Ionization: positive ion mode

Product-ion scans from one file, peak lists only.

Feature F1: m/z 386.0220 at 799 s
m/z          I
129.0600     87
228.9288     87
323.2050     87
327.0647     100
344.0713     87
350.0974     100

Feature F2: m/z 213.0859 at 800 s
m/z          I
67.0572      43
69.0276      49
77.0358      49
82.0518      49
84.0447      100
98.9834      43
110.0592     49
122.0613     100
128.0626     49
167.0511     49

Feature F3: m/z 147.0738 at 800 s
m/z          I
56.0437      5
56.0500      28
58.9956      39
64.9299      11
77.8828      5
84.0423      56
91.0561      5
101.0161     100

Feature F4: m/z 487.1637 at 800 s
m/z          I
196.0161     88
249.0833     88
295.0838     100
354.1536     88
467.3234     88

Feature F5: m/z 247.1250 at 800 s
m/z          I
84.0430      4
136.0584     100
148.0616     9

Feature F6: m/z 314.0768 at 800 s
m/z          I
69.0686      6
81.0627      5
86.0291      12
97.0491      100
137.0637     6
150.0778     5
180.0982     5
182.0802     100
242.9277     6
265.0153     6

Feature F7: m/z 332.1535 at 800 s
m/z          I
70.0654      100
84.0448      16
112.0861     16
115.0850     16
116.0727     43
158.0936     58
175.1201     56
181.0972     13
225.0803     35
304.1548     22

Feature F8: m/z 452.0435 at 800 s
m/z          I
59.0592      43
98.9780      49
116.0682     43
126.0564     100
133.0877     49
136.0573     100
214.9628     43
261.1249     49
280.1200     100
452.0404     49

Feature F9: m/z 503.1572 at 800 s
m/z          I
85.0275      33
136.0572     29
158.1182     29
242.0996     29
284.8656     67
284.8703     100
299.0074     29
306.8564     67
326.9301     29
442.8242     29

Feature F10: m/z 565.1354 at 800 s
m/z          I
198.9751     33
231.0369     33
258.0421     33
286.0246     33
361.0530     33
393.0389     100
436.0732     33
436.0907     100
445.2394     67
490.1068     100

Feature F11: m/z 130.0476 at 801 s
m/z          I
44.0502      20
55.0506      20
77.0348      40
81.0438      17
103.0494     20
103.0537     100

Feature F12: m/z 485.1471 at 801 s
m/z          I
355.0161     100

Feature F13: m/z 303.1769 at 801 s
m/z          I
68.0523      20
84.0461      40
98.0591      20
113.0789     20
116.0727     100
130.0468     20
154.0648     60
157.1092     40
175.1201     100
252.0989     80

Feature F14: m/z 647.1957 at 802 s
m/z          I
141.0685     29
299.1024     29
305.0706     33
521.8034     29
527.1488     100
558.4933     29
613.3790     29

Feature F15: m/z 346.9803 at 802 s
m/z          I
59.0586      7
97.0747      7
98.9815      100
105.0532     6
130.0828     6
133.0853     7
137.0597     14
146.0965     6
174.9857     7
247.0789     7

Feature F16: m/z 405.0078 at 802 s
m/z          I
57.0681      100
119.0586     88
207.0298     88
278.1736     88
301.1473     88
344.9061     88

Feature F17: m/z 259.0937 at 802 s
m/z          I
70.0629      100
81.0676      100
84.0473      100
98.9835      100
114.0953     100
129.0520     49
140.9466     49
163.9906     43
195.0765     100
208.0310     49

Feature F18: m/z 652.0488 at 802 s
m/z          I
148.0670     8
229.0624     4
325.1141     4
328.0089     8
368.9880     4
369.0042     8
419.1083     4
448.9287     4
448.9763     100

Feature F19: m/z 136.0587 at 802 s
m/z          I
65.0373      22
77.0384      20
92.0251      13
94.0382      8
109.0082     100
119.0368     76

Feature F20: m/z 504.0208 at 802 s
m/z          I
73.0481      21
97.0283      100
133.0875     21
136.0620     75
145.0494     50
163.0560     24
348.0791     24
361.0153     21
487.1637     21

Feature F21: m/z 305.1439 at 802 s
m/z          I
59.0592      33
70.0641      100
84.0396      67
111.0947     33
112.1232     67
113.0713     67
116.0681     67
130.0562     33
159.0703     67
175.1125     67

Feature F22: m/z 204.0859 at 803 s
m/z          I
67.0538      33
82.9616      29
91.0574      67
102.0917     33
102.9367     33
105.0711     29
109.0989     33
120.9512     33
120.9543     100
187.0440     33

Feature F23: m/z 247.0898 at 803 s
m/z          I
84.0808      53
101.0202     6
136.0621     100
148.0585     9

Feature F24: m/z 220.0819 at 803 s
m/z          I
84.0428      24
98.9772      24
98.9814      50
100.0393     100
110.0585     24
114.0512     75
128.0668     24
137.0760     24
177.1167     24
205.1573     24

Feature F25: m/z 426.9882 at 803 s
m/z          I
97.0204      4
97.0273      8
136.0610     100
137.0609     21
232.9565     4

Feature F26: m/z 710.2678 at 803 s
m/z          I
145.0462     24
206.0532     24
258.2653     21
305.0753     24
323.0916     24
323.1118     24
325.0941     50
418.9880     21
430.0948     24
710.2624     100

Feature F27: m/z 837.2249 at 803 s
m/z          I
143.0326     33
161.0383     33
173.0176     100
215.9509     29
289.0905     33
323.0913     33
325.1039     100
348.0687     33
665.0388     33
837.2333     33

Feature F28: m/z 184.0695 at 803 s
m/z          I
45.0316      4
60.0805      6
71.0686      4
86.0960      66
94.0388      4
98.9828      35
124.9963     100

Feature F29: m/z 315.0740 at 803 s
m/z          I
70.0653      38
86.0329      13
97.0255      13
149.0535     13
159.0827     13
182.0384     26
194.9942     13
198.9650     13
257.0762     51
315.0734     100

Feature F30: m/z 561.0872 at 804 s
m/z          I
124.9313     6
147.0788     6
216.9830     100
267.0584     6
388.9728     7
388.9866     13
423.0463     6
443.0609     13
543.0738     27
561.0918     33

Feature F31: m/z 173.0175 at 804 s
m/z          I
80.9730      23
98.9849      100

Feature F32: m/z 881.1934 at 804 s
m/z          I
683.0544     6
687.1813     100
866.5958     6
881.1836     64

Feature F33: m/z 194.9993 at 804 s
m/z          I
68.9988      100
81.0679      100
105.0787     100
151.0835     100

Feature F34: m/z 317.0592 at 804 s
m/z          I
59.0581      49
133.0924     43
152.0275     100
182.0763     43
188.0258     49
209.1393     43
235.0648     49
243.0522     49
258.2449     43
299.0367     49

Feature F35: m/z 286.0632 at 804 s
m/z          I
43.0182      43
72.0946      43
81.0676      49
95.0502      49
106.0221     43
110.0769     100
157.0809     100
191.1138     49
223.0874     49
241.0965     49

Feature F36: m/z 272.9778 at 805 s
m/z          I
101.1105     88
165.0647     88
176.9904     100
225.1286     88

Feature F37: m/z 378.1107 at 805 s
m/z          I
44.0493      75
62.0620      57
97.0270      12
98.9836      100
103.0365     5
127.0363     9
142.0280     33
225.0131     18
243.0239     24
268.0588     19

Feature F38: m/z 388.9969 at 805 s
m/z          I
71.0881      19
83.0472      9
101.0583     29
111.0415     29
129.0535     39
198.9728     100
216.9723     9
216.9868     51
240.8961     9
296.9249     9

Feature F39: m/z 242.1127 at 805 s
m/z          I
58.0630      7
102.0904     100

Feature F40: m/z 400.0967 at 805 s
m/z          I
120.9606     11
120.9668     21
246.9958     8
265.0039     54
277.0857     43
339.0422     100
357.0503     67

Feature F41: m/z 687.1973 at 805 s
m/z          I
687.1970     100

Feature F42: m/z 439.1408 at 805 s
m/z          I
117.1407     88
133.0845     100
227.0419     88
245.0751     100
275.0441     88
277.0834     100
365.1669     88

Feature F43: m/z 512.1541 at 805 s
m/z          I
133.0796     5
239.1451     4
388.0605     4
412.9062     4
452.1092     4
464.1453     5
467.1450     100
494.1368     5

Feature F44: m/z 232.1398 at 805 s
m/z          I
46.0612      9
60.0443      9
70.0642      100
85.0548      9
96.0485      9
110.0432     9
114.0490     9
115.0835     9
127.0853     19
156.0649     9

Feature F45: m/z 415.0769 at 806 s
m/z          I
59.0626      17
86.0931      5
136.0954     5
198.9581     6
210.0236     6
233.0507     22
267.0434     68
358.0969     6
379.0461     11
397.0639     100

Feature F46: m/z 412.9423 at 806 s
m/z          I
139.1273     43
142.9487     100
195.1078     43
209.1249     43
290.2292     43
351.1478     49
361.1379     43
377.1019     49

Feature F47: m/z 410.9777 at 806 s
m/z          I
160.1105     21
198.9670     24
198.9769     100
216.9869     75
227.1134     21
279.1462     21
300.9193     24
310.0714     21
318.9395     75

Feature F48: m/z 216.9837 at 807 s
m/z          I
45.0293      7
45.0331      13
55.0547      17
69.0708      17
83.0486      100
101.0611     10
111.0430     69
113.0609     10
155.0710     17

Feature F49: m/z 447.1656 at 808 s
m/z          I
102.0520     29
147.0565     33
149.0260     100
261.1313     33
285.1046     33
327.1227     100
342.9893     33
363.1105     33
393.1274     33
411.1600     100

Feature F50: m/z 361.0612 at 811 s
m/z          I
82.0278      5
128.0357     6
136.0604     100
245.0813     29

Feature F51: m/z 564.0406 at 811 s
m/z          I
97.0310      14
200.9246     16
205.0896     14
216.9806     16
250.0781     32
296.9588     64
314.9737     32
392.0102     32
392.0324     79
450.0140     100

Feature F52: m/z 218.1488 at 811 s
m/z          I
83.0510      6
84.0755      30
84.0819      100
130.0896     9

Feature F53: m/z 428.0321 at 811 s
m/z          I
97.0241      40
127.0741     17
136.0603     100
175.0586     17
400.1224     17

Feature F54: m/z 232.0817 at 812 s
m/z          I
59.0591      24
70.0653      100
85.0663      21
98.0701      21
114.0474     24
114.0519     75
156.0682     24
164.9746     21
183.1320     21
198.0756     21

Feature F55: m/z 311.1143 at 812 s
m/z          I
70.0617      49
100.0468     49
110.0709     100
128.9435     49
156.0750     49
182.0816     100
194.0724     49
207.0628     49
213.1194     49
224.0876     49

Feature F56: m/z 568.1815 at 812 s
m/z          I
293.9614     1
388.1837     1
523.1389     1
550.1495     1
566.3657     2
568.1765     100

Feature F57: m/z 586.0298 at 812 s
m/z          I
169.9778     43
244.0880     43
318.9150     49
336.9253     100
374.0065     43
392.0194     100
408.7100     43
413.9816     49
432.9567     43
471.9872     100

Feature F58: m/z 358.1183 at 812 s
m/z          I
70.0654      6
84.0552      5
109.0683     5
143.0261     6
148.0774     5
167.0859     6
187.0174     5
199.9637     6
226.0938     6
341.0935     100

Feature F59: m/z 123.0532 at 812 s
m/z          I
41.0233      5
42.0330      100
78.0313      10
80.0490      27
82.0505      5

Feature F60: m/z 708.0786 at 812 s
m/z          I
406.9721     12
471.9887     42
472.0283     28
567.9792     14
568.0060     57
568.0294     57
568.1765     28
586.0084     28
586.0288     100
663.4327     14
